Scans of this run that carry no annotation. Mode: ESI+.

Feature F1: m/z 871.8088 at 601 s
574.4887 100, 854.7281 88, 576.5039 84, 598.4894 74, 600.5043 68, 573.4857 66, 575.5010 55, 597.4861 39, 599.5018 35, 572.4735 29, 602.5204 16, 836.7177 16, 571.4700 15, 261.2213 10, 601.5172 8, 868.9908 7, 337.2733 5, 263.2371 5, 262.2243 5, 313.2734 4, 243.2103 4, 338.2773 3

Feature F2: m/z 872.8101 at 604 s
855.7328 100, 575.4977 97, 577.5091 94, 576.5054 88, 599.4955 85, 598.4897 55, 574.4902 52, 573.4834 35, 601.5098 28, 550.4887 23, 600.5047 21, 551.4926 20, 572.4731 16, 597.4867 15, 837.7237 15, 579.5237 14, 578.5201 13, 549.4838 11, 603.5243 11, 869.9901 9, 261.2212 8, 602.5208 7

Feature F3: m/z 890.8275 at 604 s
603.5339 100, 890.8206 94, 575.5026 47, 577.5176 45, 610.5890 8, 576.5021 7, 872.8397 7, 608.5984 7, 601.5199 6, 574.4847 6, 599.4910 6, 610.4900 5, 262.2553 5, 609.4786 5, 591.4977 5, 602.5127 5, 598.4996 4, 264.2672 4, 600.5079 4, 873.7551 4, 588.5128 3, 887.8754 3

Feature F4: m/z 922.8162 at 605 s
576.5061 100, 625.5160 99, 577.5085 90, 905.7534 84, 599.5014 46, 575.5021 41, 649.5087 33, 648.5038 24, 624.5056 22, 623.4989 20, 601.5143 11, 651.5300 11, 627.5333 11, 887.7416 8, 573.4853 8, 919.8522 7, 312.2403 7, 311.2360 6, 597.4855 6, 600.5023 6, 647.5020 5, 337.2728 5

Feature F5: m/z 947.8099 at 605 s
602.5223 100, 601.5192 61, 930.7610 35, 650.5214 32, 648.5049 32, 600.5040 20, 649.5161 14, 647.5032 14, 626.5210 12, 599.5020 12, 625.5173 8, 311.2375 5, 339.2902 3, 624.5063 3, 337.2734 3, 944.7724 3, 312.2408 3, 674.5218 3, 293.2269 2, 338.2784 2, 912.7469 2

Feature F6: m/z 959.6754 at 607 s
601.5180 100, 901.7209 72, 959.6849 69, 625.5175 46, 647.5054 30, 941.8599 27, 649.5139 24, 673.5165 15, 599.4972 13, 946.7733 13, 339.2856 12, 877.7279 11, 614.5248 10, 941.8237 9, 623.4932 8, 647.4871 7, 649.5538 6, 613.5325 6, 203.1794 6, 287.2449 5, 265.2489 4, 946.8094 4

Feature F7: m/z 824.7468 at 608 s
824.7505 100, 551.4847 19, 578.5104 17, 525.4811 15, 523.4572 14, 524.4464 7, 550.4927 7, 549.4785 7, 524.4786 6, 579.5194 5, 550.4689 4, 526.4912 4, 822.1348 3, 579.5488 3, 576.4897 3, 548.4832 3, 184.0718 3, 231.1731 2, 125.0021 2, 580.5323 2, 578.5400 2, 184.0930 2

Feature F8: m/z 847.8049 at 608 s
550.4885 100, 574.4891 95, 576.5039 91, 549.4852 74, 602.5205 62, 548.4738 61, 575.5005 61, 573.4860 60, 547.4709 40, 830.7287 35, 601.5174 29, 845.0670 7, 812.7181 7, 263.2371 7, 578.5198 5, 604.5346 4, 237.2213 4, 264.2405 4, 313.2737 3, 577.5178 3, 311.2582 2, 245.2266 2

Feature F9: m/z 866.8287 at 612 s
866.8279 100, 264.2683 16, 586.5925 11, 262.2518 5, 584.5723 3, 612.6113 2, 364.3604 1, 610.5817 1, 610.6047 1, 236.2365 1, 250.2537 1, 340.3605 1

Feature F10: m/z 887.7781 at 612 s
887.7706 100, 877.7219 89, 869.8459 10, 597.4810 9, 575.5031 8, 599.5017 6, 621.4909 6, 601.5202 4, 607.5229 4, 605.5096 3, 564.5021 3, 565.4982 3, 590.5195 2, 869.7877 2

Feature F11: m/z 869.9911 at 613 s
855.7412 100, 599.5016 59, 588.5931 57, 264.2670 30, 627.5302 23, 573.4904 22, 543.4780 19, 265.2734 17, 263.2511 13, 589.5908 13, 586.5804 13, 855.9217 12, 587.6027 11, 289.2578 11, 261.2195 10, 579.5264 10, 563.4885 10, 599.5208 9, 266.2832 8, 577.5093 7, 564.5253 7, 525.4634 7

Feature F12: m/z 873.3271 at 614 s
575.5024 100, 599.5023 72, 573.4866 31, 855.7415 27, 577.5179 25, 601.5178 19, 263.2370 4, 837.7332 4, 576.5062 4, 600.5074 3, 261.2206 3, 313.2735 3, 856.7465 2, 603.5331 2, 337.2741 2, 339.2898 2

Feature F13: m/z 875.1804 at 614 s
577.5102 100, 576.5058 83, 601.5111 75, 600.5052 59, 857.7484 53, 575.4995 52, 574.4908 24, 579.5249 23, 578.5219 23, 603.5248 18, 599.5026 15, 602.5212 13, 573.4874 8, 839.7391 6, 263.2361 3, 313.2739 3, 339.2883 2, 261.2194 2, 264.2403 2, 314.2784 2, 262.2262 2, 871.9855 2

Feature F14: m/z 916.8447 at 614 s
916.8445 100, 605.5490 39, 612.6096 14, 898.8535 12, 262.2527 11, 575.5035 9, 603.5336 9, 634.6095 5, 264.2669 4, 899.7626 4, 617.5106 3, 913.9114 2, 601.5176 2, 899.8055 2, 634.4914 2, 599.4993 2, 913.8308 2, 602.5362 1, 577.5248 1, 636.6389 1, 612.5092 1

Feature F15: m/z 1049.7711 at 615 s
195.0367 100, 1049.7744 42, 601.5239 18, 116.9689 7, 649.5176 7, 603.5239 6, 627.5313 6, 675.5313 5, 625.5388 4, 651.5167 3, 877.7136 2, 866.7350 2

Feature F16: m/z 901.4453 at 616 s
603.5244 100, 601.5103 100, 602.5210 79, 883.7617 66, 600.5062 59, 604.5349 34, 605.5395 29, 884.7687 19, 599.5023 17, 627.5273 14, 577.5075 13, 865.7566 12, 576.5046 12, 626.5226 12, 575.5032 6, 606.5497 5, 898.9380 4, 339.2903 4, 550.4884 3, 625.5229 3, 340.2927 3, 261.2260 3

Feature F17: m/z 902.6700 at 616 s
602.5159 100, 603.5204 98, 885.7729 98, 604.5286 85, 605.5339 61, 601.5066 55, 606.5417 31, 628.5294 26, 600.5090 24, 884.7766 22, 577.5090 21, 607.5402 20, 576.5063 18, 629.5304 15, 578.5167 11, 867.7535 10, 626.5182 9, 59.0652 8, 899.9778 6, 627.5300 6, 340.2895 5, 575.4931 5

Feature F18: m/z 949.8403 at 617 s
604.5363 100, 603.5329 61, 650.5206 57, 602.5208 40, 932.7750 39, 649.5164 27, 601.5174 24, 652.5352 11, 628.5351 11, 339.2893 7, 946.7885 6, 627.5334 5, 311.2371 5, 626.5208 5, 651.5317 4, 676.5356 4, 265.2519 3, 340.2932 3, 293.2260 3, 914.7689 3, 312.2401 3, 313.2541 3

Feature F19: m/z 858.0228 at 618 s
575.5003 100, 549.4854 100, 577.5159 84, 603.5337 63, 551.4990 14, 265.2531 14, 239.2367 11, 237.2199 7, 339.2884 7, 601.5186 6, 313.2740 6, 247.2427 5, 848.7772 5, 839.7504 5, 547.7433 5, 573.6828 4, 219.2132 4, 121.1021 4, 135.1172 4, 311.2597 4, 578.7877 3, 578.5281 3

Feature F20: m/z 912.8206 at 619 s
615.5309 100, 895.7747 56, 599.5020 51, 632.6345 33, 613.5151 32, 894.8628 31, 630.6217 26, 601.5153 20, 589.5197 15, 627.5355 15, 854.7288 14, 625.5192 13, 587.5031 12, 648.6242 9, 865.7287 8, 590.5184 7, 591.5313 6, 617.5526 6, 565.5067 6, 564.5015 5, 650.6436 5, 877.7762 4

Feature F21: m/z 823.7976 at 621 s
550.4900 100, 549.4869 52, 524.4747 45, 578.5212 42, 552.5050 29, 523.4720 26, 577.5179 16, 551.5030 14

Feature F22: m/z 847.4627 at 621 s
549.4852 100, 575.5095 89, 551.5090 19, 603.5391 17, 551.4967 16, 577.5191 14, 575.5524 10, 577.5416 5

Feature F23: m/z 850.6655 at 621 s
577.5095 100, 576.5051 86, 551.4943 58, 550.4901 54, 579.5231 36, 578.5204 33, 552.5048 31, 553.5081 29, 575.5012 25, 549.4849 19, 605.5405 9, 604.5348 8, 833.7446 5, 848.0703 2

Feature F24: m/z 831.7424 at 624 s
831.7368 100, 575.5056 22, 551.5023 19, 577.5002 9, 549.4874 5, 813.7297 4, 549.5135 2, 549.4703 2, 313.2688 2, 551.5229 2, 577.5528 1

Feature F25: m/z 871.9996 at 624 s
853.7308 100, 588.6006 52, 571.4651 51, 264.2683 49, 601.5286 46, 265.2621 42, 600.5031 35, 615.6356 29, 589.5969 29, 576.5040 23, 575.5040 23, 613.6022 18, 598.4791 17, 262.2628 15, 602.5114 12, 587.5983 11

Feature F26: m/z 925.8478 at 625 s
604.5364 100, 603.5316 66, 908.7751 45, 578.5202 36, 624.5043 31, 628.5366 29, 577.5173 25, 626.5190 23, 627.5312 15, 623.5012 15, 601.5136 12, 652.5357 12, 625.5161 11, 287.2362 10, 203.1786 8, 269.2264 8, 341.3045 7, 337.2731 6, 288.2401 6, 339.2894 6, 651.5321 5, 606.5517 5

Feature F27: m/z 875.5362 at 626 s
602.5201 100, 576.5051 94, 601.5166 92, 575.5007 89, 577.5165 87, 578.5200 85, 858.7606 18, 603.5322 15, 604.5366 13, 857.7567 7, 563.4976 5, 263.2371 5, 872.9971 5, 265.2519 4, 339.2887 4, 313.2727 3, 589.5148 3, 840.7480 3, 573.4846 2, 239.2377 2

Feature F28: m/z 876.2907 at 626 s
602.5201 100, 576.5053 93, 578.5205 86, 575.5002 46, 577.5164 45, 601.5165 44, 858.7612 16, 604.5363 11, 603.5299 6, 263.2358 3, 840.7495 3, 265.2516 2, 872.9993 2

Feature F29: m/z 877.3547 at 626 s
577.5093 100, 603.5234 90, 602.5195 71, 576.5037 70, 579.5260 69, 578.5203 67, 575.5051 24, 859.7609 23, 601.5196 14, 604.5308 12, 605.5417 10, 875.7992 7, 858.8533 5, 580.5280 5, 263.2364 3, 265.2527 3, 581.5393 3, 576.6992 2, 266.2525 2, 860.7673 2, 552.5181 2, 875.0900 2

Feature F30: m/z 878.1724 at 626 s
577.5084 100, 578.5150 95, 603.5223 88, 579.5231 80, 604.5259 73, 580.5261 52, 576.5052 43, 602.5191 40, 860.7658 18, 605.5386 11, 575.4971 10, 606.5432 9, 601.5206 5, 842.7598 3, 263.2365 3, 875.0111 3, 95.0872 2, 602.5734 2, 265.2503 2, 554.5090 2

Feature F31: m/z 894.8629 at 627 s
894.8621 100, 614.6218 16, 264.2687 16, 612.6042 4, 262.2533 3, 392.3896 1, 892.0326 1, 577.5120 1, 590.5219 1, 278.2839 1, 368.3902 1, 604.5313 1

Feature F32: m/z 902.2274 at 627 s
602.5204 100, 604.5354 70, 601.5172 52, 603.5326 37, 884.7764 24, 600.5051 16, 628.5357 10, 578.5193 8, 599.5010 7, 627.5312 4, 866.7653 4, 577.5170 4, 576.5052 3, 263.2368 2, 898.9362 2, 265.2517 2, 339.2886 2, 606.5502 2

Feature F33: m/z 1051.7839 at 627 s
1051.7789 100, 195.0351 94, 955.7558 22, 955.7812 19, 905.7613 15, 116.9683 5, 906.7405 4, 134.9812 2

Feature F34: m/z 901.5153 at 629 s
601.5167 100, 603.5317 85, 602.5204 82, 604.5355 73, 884.7752 43, 599.5016 34, 883.7700 27, 600.5042 26, 577.5184 26, 627.5309 25, 628.5356 20, 578.5203 19, 605.5472 11, 606.5527 9, 575.4995 6, 866.7715 5, 339.2892 5, 576.5055 4, 898.9432 4, 289.2503 4, 865.7581 4, 263.2366 3

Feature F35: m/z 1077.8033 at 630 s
1077.7988 100, 195.0362 94, 116.9695 5, 1000.8109 5, 1060.9026 3, 1059.7812 3, 883.7533 2

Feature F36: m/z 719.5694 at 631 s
719.5793 100, 695.5722 96, 327.2321 62, 351.2286 23, 696.3553 19, 695.5497 6, 369.3450 5

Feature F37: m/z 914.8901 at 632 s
615.5335 100, 617.5493 80, 601.5176 74, 897.7891 28, 627.5306 19, 632.6310 17, 603.5332 15, 589.5181 13, 591.5339 11, 629.5525 9, 896.8755 9, 634.6479 6, 650.6411 6, 599.5027 5, 879.7793 5, 641.5494 5, 587.5065 4, 577.5175 3, 339.2910 2, 911.8990 2, 263.2365 2

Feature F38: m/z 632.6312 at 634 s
632.6290 100, 264.2677 63, 614.6168 22, 282.2811 7, 252.2725 6, 614.6592 2

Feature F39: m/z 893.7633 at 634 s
577.5139 100, 603.5291 95, 578.5320 25, 265.2508 21, 575.5012 20, 893.7562 16, 239.2352 11, 339.2895 11, 247.2404 10, 605.5468 10, 313.2727 10, 579.5275 9, 604.5718 9, 876.7974 7, 578.7441 6, 578.8929 6, 579.1035 5, 579.2821 5, 601.6191 5, 135.1169 5, 575.7139 4, 859.7629 4

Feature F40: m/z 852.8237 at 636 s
579.5243 100, 578.5202 84, 553.5072 53, 552.5048 50, 577.5168 21, 551.5001 19, 835.7610 2, 581.5414 2

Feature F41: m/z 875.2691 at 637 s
577.5177 100, 575.5016 58, 603.5347 50, 601.5154 40, 859.7697 6, 604.5344 4, 579.5380 4, 601.5491 3, 857.7626 3, 603.5887 3, 575.7119 2

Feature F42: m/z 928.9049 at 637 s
629.5483 100, 601.5166 48, 631.5637 44, 603.5320 37, 911.8018 22, 606.5510 11, 607.5543 11, 627.5272 8, 605.5466 6, 628.5345 4, 626.5176 4, 893.7905 3, 925.8859 3, 339.2880 2, 265.2520 2

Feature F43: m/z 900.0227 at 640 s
896.7728 100, 602.5154 26, 601.5181 22, 600.5036 21, 882.7581 14, 599.5001 9, 578.5203 8, 264.2693 7, 615.6273 6, 265.2697 6, 339.2855 5, 592.5441 4, 625.5055 4, 897.0021 4, 266.2760 4, 882.7886 4, 603.5306 4, 616.6204 3, 614.6149 3, 603.5498 3, 602.5745 3, 896.9747 3

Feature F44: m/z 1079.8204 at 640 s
1079.8187 100, 195.0359 88, 116.9696 7, 989.6927 4, 989.6484 3, 1002.7915 2

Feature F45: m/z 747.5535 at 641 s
747.5592 100, 319.1945 30, 369.3505 29, 379.2126 11, 337.2068 3, 147.1151 2, 243.2130 2, 379.2385 2, 671.5621 2, 149.1336 2, 318.1935 2, 161.1361 1, 219.2180 1, 215.1805 1, 259.2372 1, 243.1997 1, 201.1629 1, 191.1785 1, 175.1459 1, 161.1268 1, 151.1519 1, 147.1056 1

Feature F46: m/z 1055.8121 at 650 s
1055.8223 100, 605.5482 99, 603.5335 85, 195.0362 30, 631.5656 27, 577.5190 21, 607.5630 17, 265.2529 13, 909.7852 7, 575.5074 5, 873.7788 4, 887.8062 4, 601.6254 4, 267.2677 4, 935.5639 4, 339.2878 4, 606.5514 3, 341.3050 3, 607.1190 3, 247.2416 3, 910.7795 3, 606.6949 3

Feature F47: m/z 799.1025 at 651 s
411.0481 100, 217.0197 61, 799.1115 45, 605.0721 42, 587.0368 15, 781.0837 10, 393.0387 5

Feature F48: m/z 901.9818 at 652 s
602.5240 100, 604.5336 60, 603.5359 38, 601.5148 36, 884.7775 27, 577.5179 4, 898.9271 4, 340.2959 4, 600.4991 4, 647.1519 3, 603.5707 3, 901.9896 3, 599.5052 2, 590.5417 2, 578.5259 2, 528.5033 2

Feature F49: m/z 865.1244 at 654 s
579.5300 100, 591.5524 55, 564.5422 48, 590.5610 37, 565.5447 33, 577.5189 29, 589.5579 23, 847.7979 12, 565.5158 12, 591.5200 11, 563.4963 11

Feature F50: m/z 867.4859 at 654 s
579.5330 100, 580.5361 22, 253.2516 2

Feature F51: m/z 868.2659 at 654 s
580.5369 100, 579.5330 50

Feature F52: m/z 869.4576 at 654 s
580.5370 100, 581.5387 91, 579.5347 36, 582.5426 8, 867.8062 4, 578.7050 3, 582.3287 2

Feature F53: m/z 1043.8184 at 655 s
1043.8199 100, 195.0360 91, 116.9692 5

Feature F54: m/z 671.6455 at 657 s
371.3578 100, 370.3533 78, 372.3587 40, 671.6377 32, 369.3519 21, 162.1329 6, 669.4497 6, 369.3797 5, 669.4769 5, 288.2717 5, 149.1232 4, 303.2249 4, 303.2326 3, 303.2407 3, 163.1425 2, 162.1600 2, 287.2687 2, 147.1166 2, 258.2375 2, 148.1261 2

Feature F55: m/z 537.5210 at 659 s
537.5173 100, 282.0543 6, 195.0389 5

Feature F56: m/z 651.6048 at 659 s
651.6035 100, 363.3264 19, 369.3545 17, 375.3245 4, 633.5615 4, 273.2637 3, 177.1644 3, 149.1337 2, 147.1199 2, 135.1169 2, 159.1153 1

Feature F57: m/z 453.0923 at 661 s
259.0646 100, 217.0174 34, 453.0946 28

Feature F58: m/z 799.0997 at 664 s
411.0466 100, 217.0177 57, 605.0732 24, 799.0992 13, 587.0529 7

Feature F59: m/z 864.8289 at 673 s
591.5675 100, 864.8338 95, 565.5557 82, 563.5406 37, 577.5228 32, 565.5195 19, 847.8107 19, 591.5259 18, 579.5386 16, 593.5876 15, 605.5482 14, 806.5896 14, 476.9502 10, 847.0117 8, 847.0422 7, 564.5059 6, 806.5490 6, 782.5493 5, 584.5757 4, 804.6371 4, 723.4777 4, 804.5789 4

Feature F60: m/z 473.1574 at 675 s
237.0819 100, 195.0355 70, 279.0946 39, 116.9706 32, 473.1547 9, 134.9784 8, 152.9880 2

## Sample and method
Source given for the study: Homo sapiens/Rattus norvegicus
Study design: Plasma from obese breast cancer survivors in a clinical weight loss study (low carbohydrate or low fat diet) was profiled by LC-MS, alongside rat plasma and mammary fat pad tissue from a parallel weight loss model.
Method: QTOF positive mode
Project: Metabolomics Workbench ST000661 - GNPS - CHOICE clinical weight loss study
